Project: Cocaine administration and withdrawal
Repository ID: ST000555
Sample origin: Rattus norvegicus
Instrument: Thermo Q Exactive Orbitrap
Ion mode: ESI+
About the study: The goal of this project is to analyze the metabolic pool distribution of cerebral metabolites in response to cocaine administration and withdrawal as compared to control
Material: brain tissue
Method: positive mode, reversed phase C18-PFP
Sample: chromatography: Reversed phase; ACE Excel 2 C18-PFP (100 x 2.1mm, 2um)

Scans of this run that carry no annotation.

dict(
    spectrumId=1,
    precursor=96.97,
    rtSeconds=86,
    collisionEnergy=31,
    mass=[53.38,55.12,69.16,70.16],
    ab=[26,100,30,15]
)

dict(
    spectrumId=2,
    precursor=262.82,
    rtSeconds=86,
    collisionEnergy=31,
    mass=[86.23,132.11,173.08,186.97,213.10,217.11,230.93,244.09,245.18,248.90],
    ab=[5,100,11,12,3,3,28,3,5,4]
)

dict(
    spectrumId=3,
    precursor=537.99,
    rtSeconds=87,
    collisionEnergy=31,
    mass=[245.05,406.25,406.86,529.12],
    ab=[100,12,38,5]
)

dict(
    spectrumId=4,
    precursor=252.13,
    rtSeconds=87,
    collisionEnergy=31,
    mass=[136.06,137.10,162.11,163.22,188.07,192.06,206.05,207.08,234.09,235.17],
    ab=[39,2,33,3,7,14,55,5,100,10]
)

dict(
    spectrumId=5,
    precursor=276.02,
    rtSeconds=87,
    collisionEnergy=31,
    mass=[120.14,145.21,157.14,258.10],
    ab=[1,4,1,100]
)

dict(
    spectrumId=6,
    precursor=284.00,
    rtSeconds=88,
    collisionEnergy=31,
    mass=[152.08],
    ab=[100]
)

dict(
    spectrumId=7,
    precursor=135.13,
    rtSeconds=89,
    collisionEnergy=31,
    mass=[89.13],
    ab=[100]
)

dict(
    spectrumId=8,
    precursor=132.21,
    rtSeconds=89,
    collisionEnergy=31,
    mass=[86.13],
    ab=[100]
)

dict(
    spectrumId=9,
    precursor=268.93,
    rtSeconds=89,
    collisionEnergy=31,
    mass=[137.07],
    ab=[100]
)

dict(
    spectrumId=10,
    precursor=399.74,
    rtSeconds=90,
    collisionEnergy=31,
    mass=[237.16,250.07,270.06,328.29,353.16,356.15,367.92,381.26,382.39,385.01],
    ab=[50,39,42,43,44,46,100,68,53,56]
)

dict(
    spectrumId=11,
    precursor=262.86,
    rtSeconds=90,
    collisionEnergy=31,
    mass=[132.12,148.08,173.14,187.15,204.23,216.11,217.07,230.94,243.94,245.16],
    ab=[78,27,57,55,59,71,37,100,75,36]
)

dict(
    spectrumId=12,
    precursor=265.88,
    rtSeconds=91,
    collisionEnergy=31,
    mass=[132.20,135.15,150.11,191.07,192.13,218.98,233.95,247.03,248.07,251.01],
    ab=[39,14,12,100,21,44,13,33,13,28]
)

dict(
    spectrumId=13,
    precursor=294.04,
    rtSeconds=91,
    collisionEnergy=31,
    mass=[132.20,248.13,276.17],
    ab=[1,1,100]
)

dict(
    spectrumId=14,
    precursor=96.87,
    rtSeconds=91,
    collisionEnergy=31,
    mass=[69.16,79.20],
    ab=[100,14]
)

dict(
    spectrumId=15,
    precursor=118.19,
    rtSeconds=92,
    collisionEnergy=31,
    mass=[72.15,100.05],
    ab=[100,1]
)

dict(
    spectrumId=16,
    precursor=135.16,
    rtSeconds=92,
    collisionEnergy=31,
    mass=[86.23,89.26],
    ab=[1,100]
)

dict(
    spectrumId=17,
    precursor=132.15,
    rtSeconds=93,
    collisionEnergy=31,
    mass=[86.12],
    ab=[100]
)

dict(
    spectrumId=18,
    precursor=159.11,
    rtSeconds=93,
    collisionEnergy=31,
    mass=[99.12,100.10,117.17,141.00],
    ab=[100,71,11,22]
)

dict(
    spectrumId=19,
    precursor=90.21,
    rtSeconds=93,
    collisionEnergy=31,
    mass=[58.39,60.27,61.44,62.14,72.05,90.17],
    ab=[1,7,31,38,100,3]
)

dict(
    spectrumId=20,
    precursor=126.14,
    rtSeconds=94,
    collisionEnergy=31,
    mass=[109.20],
    ab=[100]
)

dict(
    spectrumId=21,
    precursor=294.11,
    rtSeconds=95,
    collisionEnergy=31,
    mass=[276.14],
    ab=[100]
)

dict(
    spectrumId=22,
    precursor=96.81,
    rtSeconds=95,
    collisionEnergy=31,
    mass=[55.13,67.12,68.09,69.15,78.43,79.12,97.03],
    ab=[50,13,8,100,3,88,11]
)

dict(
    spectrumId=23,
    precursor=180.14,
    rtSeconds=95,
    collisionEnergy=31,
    mass=[110.19,133.18,134.11,135.13,137.07,138.20,162.15,163.13,165.13,180.13],
    ab=[27,18,23,36,100,9,39,79,9,55]
)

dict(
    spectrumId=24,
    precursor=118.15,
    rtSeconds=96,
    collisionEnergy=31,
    mass=[72.10,100.04],
    ab=[100,2]
)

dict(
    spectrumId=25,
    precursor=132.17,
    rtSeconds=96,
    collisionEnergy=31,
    mass=[86.12],
    ab=[100]
)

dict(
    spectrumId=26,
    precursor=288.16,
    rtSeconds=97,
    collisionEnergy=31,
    mass=[270.13],
    ab=[100]
)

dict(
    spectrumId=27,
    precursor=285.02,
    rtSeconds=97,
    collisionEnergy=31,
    mass=[153.04],
    ab=[100]
)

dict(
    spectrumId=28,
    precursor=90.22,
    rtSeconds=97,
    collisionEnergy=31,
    mass=[58.26,61.07,62.07,72.12,73.15,90.06],
    ab=[2,16,69,100,5,2]
)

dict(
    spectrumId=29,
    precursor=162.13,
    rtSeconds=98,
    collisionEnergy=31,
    mass=[90.07,116.06,117.15,144.01,145.10],
    ab=[12,39,2,100,1]
)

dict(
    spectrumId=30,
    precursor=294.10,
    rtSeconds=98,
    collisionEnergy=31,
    mass=[276.14],
    ab=[100]
)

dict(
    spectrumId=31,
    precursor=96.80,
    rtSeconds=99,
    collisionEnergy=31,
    mass=[55.14,67.15,68.11,69.11,79.17,97.00],
    ab=[49,7,12,77,100,3]
)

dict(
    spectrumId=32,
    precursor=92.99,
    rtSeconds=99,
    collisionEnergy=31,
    mass=[57.08,75.03],
    ab=[12,100]
)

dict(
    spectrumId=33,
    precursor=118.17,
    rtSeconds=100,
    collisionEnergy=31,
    mass=[72.11],
    ab=[100]
)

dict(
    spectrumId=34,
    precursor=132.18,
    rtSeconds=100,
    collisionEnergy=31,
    mass=[86.15],
    ab=[100]
)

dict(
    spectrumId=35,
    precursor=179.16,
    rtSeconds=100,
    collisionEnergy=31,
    mass=[132.03,133.05,146.04,147.06,149.91,151.06,161.07,162.08,163.06,179.10],
    ab=[5,17,5,8,14,18,11,100,11,13]
)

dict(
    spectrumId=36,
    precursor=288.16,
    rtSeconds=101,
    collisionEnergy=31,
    mass=[189.25,270.11],
    ab=[1,100]
)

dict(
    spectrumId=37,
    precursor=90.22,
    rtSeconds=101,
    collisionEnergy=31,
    mass=[58.17,60.23,61.53,62.14,72.13,73.15,74.53,90.32],
    ab=[4,5,44,47,100,6,1,2]
)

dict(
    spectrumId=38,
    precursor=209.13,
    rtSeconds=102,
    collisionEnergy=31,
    mass=[94.23,163.17,192.17],
    ab=[1,2,100]
)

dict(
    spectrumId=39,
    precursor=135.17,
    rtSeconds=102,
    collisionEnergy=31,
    mass=[89.11,93.09,94.09,107.09,117.07,118.07],
    ab=[100,1,1,4,2,8]
)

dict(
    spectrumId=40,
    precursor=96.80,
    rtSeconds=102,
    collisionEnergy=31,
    mass=[55.12,67.03,68.13,69.12,79.17],
    ab=[36,24,18,100,45]
)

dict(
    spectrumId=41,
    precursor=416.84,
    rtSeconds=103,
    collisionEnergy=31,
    mass=[146.18,150.21,163.14,192.12,209.10,398.06,399.10,400.18,407.16],
    ab=[3,1,1,26,100,2,2,2,2]
)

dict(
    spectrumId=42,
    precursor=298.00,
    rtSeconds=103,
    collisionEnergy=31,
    mass=[152.10,166.05],
    ab=[100,1]
)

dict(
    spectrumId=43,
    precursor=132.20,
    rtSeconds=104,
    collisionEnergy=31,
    mass=[86.24],
    ab=[100]
)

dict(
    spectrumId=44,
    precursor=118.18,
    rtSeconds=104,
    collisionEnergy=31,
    mass=[72.11,100.17],
    ab=[100,1]
)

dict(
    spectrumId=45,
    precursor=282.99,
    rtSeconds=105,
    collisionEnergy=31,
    mass=[137.07,237.04,239.12,265.09,266.08],
    ab=[100,2,1,1,2]
)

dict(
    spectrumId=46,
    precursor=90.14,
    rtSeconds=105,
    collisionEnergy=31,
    mass=[59.08,61.03,62.01,72.03],
    ab=[1,19,63,100]
)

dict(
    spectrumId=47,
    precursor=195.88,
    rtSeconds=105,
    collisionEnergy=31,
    mass=[89.15,133.17,137.13,149.08,151.09,154.09,163.94,177.08,178.04,179.05],
    ab=[11,12,4,32,4,17,79,9,100,11]
)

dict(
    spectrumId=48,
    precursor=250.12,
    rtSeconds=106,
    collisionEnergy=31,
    mass=[136.08,137.09,231.03,232.08],
    ab=[100,5,3,4]
)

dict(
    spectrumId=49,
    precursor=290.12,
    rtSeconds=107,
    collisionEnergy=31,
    mass=[120.18,171.08,272.10],
    ab=[1,3,100]
)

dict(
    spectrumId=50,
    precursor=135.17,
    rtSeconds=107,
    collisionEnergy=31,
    mass=[86.19,89.11,93.16,107.03,117.18],
    ab=[1,100,1,6,2]
)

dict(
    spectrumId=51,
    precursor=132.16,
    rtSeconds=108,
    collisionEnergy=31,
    mass=[86.12],
    ab=[100]
)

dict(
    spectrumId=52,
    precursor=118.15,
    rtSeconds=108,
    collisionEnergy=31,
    mass=[72.14],
    ab=[100]
)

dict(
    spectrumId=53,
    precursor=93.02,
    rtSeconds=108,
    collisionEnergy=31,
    mass=[57.18,61.19,74.46,75.16,77.40,93.06],
    ab=[9,1,6,100,3,2]
)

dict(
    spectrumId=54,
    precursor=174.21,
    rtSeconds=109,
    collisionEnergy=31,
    mass=[126.19,127.21,128.16,129.18,156.12,157.18],
    ab=[1,20,100,1,2,3]
)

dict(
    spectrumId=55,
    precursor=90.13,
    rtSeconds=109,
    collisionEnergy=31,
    mass=[58.14,61.04,61.86,72.08,73.04],
    ab=[2,10,76,100,2]
)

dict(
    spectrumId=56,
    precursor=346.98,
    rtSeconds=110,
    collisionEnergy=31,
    mass=[128.22,174.19],
    ab=[5,100]
)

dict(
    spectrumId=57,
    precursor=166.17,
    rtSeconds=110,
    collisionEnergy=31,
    mass=[120.21,149.07],
    ab=[100,3]
)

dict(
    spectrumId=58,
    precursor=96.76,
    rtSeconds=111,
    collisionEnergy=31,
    mass=[68.15,68.97,79.13],
    ab=[83,100,93]
)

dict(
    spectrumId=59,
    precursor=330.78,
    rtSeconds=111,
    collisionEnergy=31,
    mass=[120.10,166.08],
    ab=[7,100]
)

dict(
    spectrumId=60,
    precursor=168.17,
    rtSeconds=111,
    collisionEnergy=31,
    mass=[120.19,121.13,122.13,150.03],
    ab=[22,100,6,4]
)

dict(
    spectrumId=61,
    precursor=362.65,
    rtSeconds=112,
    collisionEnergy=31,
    mass=[166.12,194.07,197.07,307.23,316.17,317.16,319.12,330.02,344.08,345.18],
    ab=[24,43,14,18,15,21,25,17,100,46]
)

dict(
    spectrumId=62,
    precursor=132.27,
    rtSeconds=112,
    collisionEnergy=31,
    mass=[86.20,104.12,114.08],
    ab=[100,6,2]
)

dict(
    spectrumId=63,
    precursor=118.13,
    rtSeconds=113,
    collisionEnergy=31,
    mass=[72.10,100.09],
    ab=[100,1]
)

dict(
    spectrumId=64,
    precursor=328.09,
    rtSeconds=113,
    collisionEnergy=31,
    mass=[310.15],
    ab=[100]
)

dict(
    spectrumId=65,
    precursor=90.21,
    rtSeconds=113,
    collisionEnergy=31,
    mass=[58.15,60.90,61.96,72.08,72.96,90.23],
    ab=[2,15,76,100,2,4]
)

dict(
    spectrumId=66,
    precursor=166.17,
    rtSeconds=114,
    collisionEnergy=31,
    mass=[120.10,121.16,149.05],
    ab=[100,2,4]
)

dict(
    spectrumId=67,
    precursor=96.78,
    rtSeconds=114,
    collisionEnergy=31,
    mass=[55.13,63.22,66.98,68.16,69.10,79.16],
    ab=[38,3,3,7,92,100]
)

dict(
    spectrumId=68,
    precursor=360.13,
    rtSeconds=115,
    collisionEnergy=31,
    mass=[124.12,180.17,198.11],
    ab=[4,4,100]
)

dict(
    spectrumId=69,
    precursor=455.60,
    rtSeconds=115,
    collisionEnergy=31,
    mass=[156.12,157.12,185.09,265.16,271.15,280.32,373.90,436.44,437.33,442.06],
    ab=[28,40,100,35,34,20,30,26,22,21]
)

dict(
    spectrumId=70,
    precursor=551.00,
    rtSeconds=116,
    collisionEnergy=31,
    mass=[192.03,194.20,196.05,198.15,313.16,330.23,389.02,515.21,533.03],
    ab=[6,1,29,6,1,8,100,2,3]
)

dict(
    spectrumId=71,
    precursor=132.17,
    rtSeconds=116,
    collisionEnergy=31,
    mass=[86.15],
    ab=[100]
)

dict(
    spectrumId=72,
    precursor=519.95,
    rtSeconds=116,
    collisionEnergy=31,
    mass=[154.16,196.09,357.94],
    ab=[3,100,27]
)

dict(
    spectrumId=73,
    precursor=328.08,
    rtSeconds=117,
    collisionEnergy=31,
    mass=[310.12],
    ab=[100]
)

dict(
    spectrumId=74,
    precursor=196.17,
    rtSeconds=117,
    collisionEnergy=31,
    mass=[89.14,121.06,133.09,140.21,164.03,168.09,169.18,177.02,178.05,181.08],
    ab=[12,73,11,6,86,100,8,7,4,13]
)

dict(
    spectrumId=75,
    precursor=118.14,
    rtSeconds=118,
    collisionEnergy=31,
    mass=[72.10,100.12],
    ab=[100,1]
)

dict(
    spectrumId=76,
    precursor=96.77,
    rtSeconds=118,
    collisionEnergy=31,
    mass=[55.14,57.33,67.22,69.14,79.12,80.08,96.48],
    ab=[40,2,9,89,100,5,4]
)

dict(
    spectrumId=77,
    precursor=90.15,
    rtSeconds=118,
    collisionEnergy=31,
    mass=[58.22,59.96,61.48,62.18,72.08,73.14,90.17],
    ab=[2,3,43,63,100,2,3]
)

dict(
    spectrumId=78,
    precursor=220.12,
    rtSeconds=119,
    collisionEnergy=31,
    mass=[72.17,90.08,116.12,174.25,184.12,202.12,203.21],
    ab=[3,39,4,3,24,100,1]
)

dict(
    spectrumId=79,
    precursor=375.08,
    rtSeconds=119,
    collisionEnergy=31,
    mass=[340.10,356.38,357.27,358.02],
    ab=[69,3,27,100]
)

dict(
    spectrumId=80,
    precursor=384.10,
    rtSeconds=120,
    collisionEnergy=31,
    mass=[252.08,253.11],
    ab=[100,4]
)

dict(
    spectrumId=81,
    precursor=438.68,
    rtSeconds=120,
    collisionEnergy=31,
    mass=[152.09,196.19,223.15,276.10,373.16,378.80,419.99,421.17,422.13,430.38],
    ab=[33,19,100,18,17,13,19,71,15,17]
)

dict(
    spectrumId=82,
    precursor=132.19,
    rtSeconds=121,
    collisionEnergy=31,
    mass=[86.15],
    ab=[100]
)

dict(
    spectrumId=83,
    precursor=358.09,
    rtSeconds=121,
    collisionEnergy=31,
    mass=[137.12,154.10,196.18,268.44,269.17,325.25,339.00,340.09,341.34,345.72],
    ab=[2,1,100,2,4,2,2,5,10,2]
)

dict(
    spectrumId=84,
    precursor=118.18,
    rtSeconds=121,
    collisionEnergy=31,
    mass=[72.22],
    ab=[100]
)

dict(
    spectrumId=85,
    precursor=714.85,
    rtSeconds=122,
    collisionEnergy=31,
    mass=[357.11,358.02,519.74,551.92,553.16,600.82,618.26,677.95,695.99,697.17],
    ab=[19,100,9,20,10,12,9,12,23,11]
)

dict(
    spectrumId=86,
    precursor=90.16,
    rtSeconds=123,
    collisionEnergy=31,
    mass=[56.43,58.35,59.91,61.24,62.06,71.54,72.14,73.04,90.11],
    ab=[1,3,6,24,99,7,100,3,4]
)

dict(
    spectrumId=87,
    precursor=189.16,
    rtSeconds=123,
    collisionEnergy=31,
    mass=[132.14,143.13,170.99],
    ab=[20,100,58]
)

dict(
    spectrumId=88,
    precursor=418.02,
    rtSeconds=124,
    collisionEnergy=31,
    mass=[384.26,387.87,400.10,401.08,405.15,407.11],
    ab=[1,1,100,2,1,1]
)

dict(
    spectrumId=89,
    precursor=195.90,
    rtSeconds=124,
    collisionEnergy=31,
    mass=[70.15,89.07,133.07,137.18,151.05,154.11,163.93,177.03,178.03,179.13],
    ab=[11,4,4,3,3,5,100,6,6,3]
)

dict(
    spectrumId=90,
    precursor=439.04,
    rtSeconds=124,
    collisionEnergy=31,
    mass=[135.01,152.16,153.10,176.17,194.08,223.10,224.19,355.73,360.76,419.32],
    ab=[3,29,3,2,2,100,10,3,2,2]
)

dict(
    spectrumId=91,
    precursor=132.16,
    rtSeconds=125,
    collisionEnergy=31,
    mass=[86.10],
    ab=[100]
)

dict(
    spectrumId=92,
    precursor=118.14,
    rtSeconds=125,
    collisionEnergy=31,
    mass=[72.11],
    ab=[100]
)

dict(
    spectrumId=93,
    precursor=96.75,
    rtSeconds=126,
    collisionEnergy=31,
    mass=[55.14,64.27,67.23,68.12,69.16,79.14,97.06],
    ab=[38,2,5,1,70,100,2]
)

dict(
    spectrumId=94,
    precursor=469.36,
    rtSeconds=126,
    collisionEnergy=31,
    mass=[156.25,157.14,158.18,185.08,186.09,256.01,418.99,423.13,423.82,451.23],
    ab=[9,90,10,100,9,12,7,8,7,20]
)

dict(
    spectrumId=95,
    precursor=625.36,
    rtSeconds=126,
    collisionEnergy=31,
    mass=[419.14,503.32,503.94,532.15,540.09,563.99,572.01,579.51,601.68,607.56],
    ab=[14,52,35,11,14,100,27,9,13,36]
)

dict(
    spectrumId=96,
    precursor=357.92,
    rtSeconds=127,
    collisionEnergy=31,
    mass=[196.07,245.16,269.17,287.02,310.97,314.16,326.00,339.07,340.22,348.04],
    ab=[100,7,22,9,10,8,10,12,11,11]
)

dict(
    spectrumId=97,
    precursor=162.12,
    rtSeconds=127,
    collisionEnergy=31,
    mass=[116.08,117.13,130.05,131.92,133.08,134.20,142.96,144.06,145.12,162.20],
    ab=[39,71,58,51,32,25,46,84,100,54]
)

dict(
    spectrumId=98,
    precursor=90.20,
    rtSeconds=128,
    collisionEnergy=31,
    mass=[57.09,58.31,60.29,61.27,62.03,72.11,73.22,90.17],
    ab=[1,2,8,15,70,100,3,5]
)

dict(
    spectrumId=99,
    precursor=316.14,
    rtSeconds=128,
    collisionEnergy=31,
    mass=[270.09,271.11],
    ab=[100,13]
)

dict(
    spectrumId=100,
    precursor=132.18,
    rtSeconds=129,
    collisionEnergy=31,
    mass=[86.14],
    ab=[100]
)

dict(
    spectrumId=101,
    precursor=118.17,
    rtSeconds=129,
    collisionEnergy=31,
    mass=[72.14],
    ab=[100]
)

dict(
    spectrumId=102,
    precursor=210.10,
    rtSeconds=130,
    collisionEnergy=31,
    mass=[190.51,191.19,192.13,193.12],
    ab=[1,30,100,42]
)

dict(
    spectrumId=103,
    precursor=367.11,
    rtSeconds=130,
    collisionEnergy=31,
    mass=[229.14,271.13,331.14,349.14],
    ab=[12,4,11,100]
)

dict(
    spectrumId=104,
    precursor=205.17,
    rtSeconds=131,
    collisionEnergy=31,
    mass=[188.08],
    ab=[100]
)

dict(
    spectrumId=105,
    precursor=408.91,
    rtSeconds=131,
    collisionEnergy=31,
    mass=[146.13,188.12,205.08],
    ab=[2,24,100]
)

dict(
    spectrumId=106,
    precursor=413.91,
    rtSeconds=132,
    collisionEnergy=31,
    mass=[188.12,190.32,191.16,192.11,205.11,206.06,209.09,210.20,395.20,396.28],
    ab=[25,3,10,11,100,3,79,25,2,5]
)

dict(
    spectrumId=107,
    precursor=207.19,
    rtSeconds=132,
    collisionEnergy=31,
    mass=[189.06,190.09],
    ab=[100,18]
)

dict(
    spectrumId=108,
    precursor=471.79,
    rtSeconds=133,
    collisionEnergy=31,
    mass=[152.18,156.18,223.13,224.10,354.19,405.43,413.74,419.54,454.18,460.02],
    ab=[30,2,100,10,3,3,2,3,3,5]
)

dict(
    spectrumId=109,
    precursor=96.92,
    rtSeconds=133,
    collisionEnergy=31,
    mass=[55.15,67.24,67.96,69.20,79.10,96.98],
    ab=[22,15,17,100,98,27]
)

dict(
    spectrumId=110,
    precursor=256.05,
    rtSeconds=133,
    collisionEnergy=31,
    mass=[237.10,239.12],
    ab=[1,100]
)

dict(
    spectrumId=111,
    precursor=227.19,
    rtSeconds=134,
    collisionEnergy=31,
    mass=[100.15,117.14,209.16,210.21],
    ab=[5,2,100,3]
)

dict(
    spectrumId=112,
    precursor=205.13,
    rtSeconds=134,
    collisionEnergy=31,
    mass=[188.09],
    ab=[100]
)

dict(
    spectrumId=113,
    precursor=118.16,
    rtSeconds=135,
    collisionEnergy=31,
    mass=[72.14],
    ab=[100]
)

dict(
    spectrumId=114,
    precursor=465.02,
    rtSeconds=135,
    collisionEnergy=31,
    mass=[161.09,189.17,286.24,395.54,409.38,438.14,444.22,446.24,447.08,452.86],
    ab=[4,10,5,9,6,5,100,7,4,33]
)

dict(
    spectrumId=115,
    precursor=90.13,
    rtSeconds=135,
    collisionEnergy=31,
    mass=[58.29,60.37,61.47,62.16,72.05,75.28],
    ab=[1,7,48,39,100,1]
)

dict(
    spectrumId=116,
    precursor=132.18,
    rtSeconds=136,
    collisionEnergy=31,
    mass=[86.17],
    ab=[100]
)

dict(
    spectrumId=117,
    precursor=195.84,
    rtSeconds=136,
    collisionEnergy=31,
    mass=[133.09,137.16,151.06,154.19,164.00,167.07,177.03,178.03,179.05,181.70],
    ab=[2,2,2,2,100,2,4,5,2,2]
)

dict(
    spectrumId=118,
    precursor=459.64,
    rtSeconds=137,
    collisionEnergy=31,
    mass=[156.18,368.17,377.13,412.22,413.18,427.28,443.25,445.55,446.19,450.63],
    ab=[57,42,16,14,7,19,45,9,44,100]
)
